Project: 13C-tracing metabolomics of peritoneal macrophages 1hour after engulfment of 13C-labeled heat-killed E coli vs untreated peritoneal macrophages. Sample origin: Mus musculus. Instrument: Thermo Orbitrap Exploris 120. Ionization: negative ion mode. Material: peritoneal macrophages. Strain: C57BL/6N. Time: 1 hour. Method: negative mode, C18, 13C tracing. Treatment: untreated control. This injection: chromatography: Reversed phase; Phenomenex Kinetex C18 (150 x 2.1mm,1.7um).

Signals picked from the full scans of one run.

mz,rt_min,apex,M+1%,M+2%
87.045,1.89,2.0e5,-,-
460.227,1.89,1.8e5,-,-
527.250,1.89,1.5e5,-,-
359.208,1.90,6.1e5,-,-
355.176,1.90,5.5e5,-,-
399.203,1.90,5.3e5,-,-
587.308,1.90,5.1e5,43,-
211.098,1.90,4.8e5,-,-
289.166,1.90,4.7e5,-,-
138.020,1.90,3.9e5,-,-
427.198,1.90,3.3e5,-,-
397.187,1.90,3.2e5,-,-
471.224,1.90,3.0e5,-,-
337.166,1.90,1.6e5,-,-
239.067,1.90,1.6e5,-,-
385.187,1.90,6.5e5,23,-
211.134,1.90,4.5e5,-,-
417.249,1.90,3.7e5,-,-
419.229,1.90,3.4e5,-,-
321.174,1.90,3.3e5,-,-
270.207,1.90,2.4e5,-,-
501.234,1.90,2.0e5,-,-
545.297,1.90,1.8e5,-,-
529.229,1.90,1.4e5,-,-
499.219,1.90,1.4e5,-,-
379.156,1.91,7.2e5,-,-
183.012,1.91,4.0e5,-,-
281.140,1.91,3.8e5,-,-
441.213,1.91,3.2e5,-,-
77.792,1.91,2.8e5,-,-
402.222,1.91,1.8e5,-,-
217.854,1.91,1.7e5,-,-
414.222,1.91,1.6e5,-,-
517.229,1.91,1.3e5,-,-
283.155,1.91,6.4e5,-,-
473.239,1.91,5.6e5,-,-
301.202,1.91,4.8e5,-,-
135.895,1.91,4.0e5,-,-
209.155,1.91,3.6e5,-,-
400.206,1.91,1.4e5,-,-
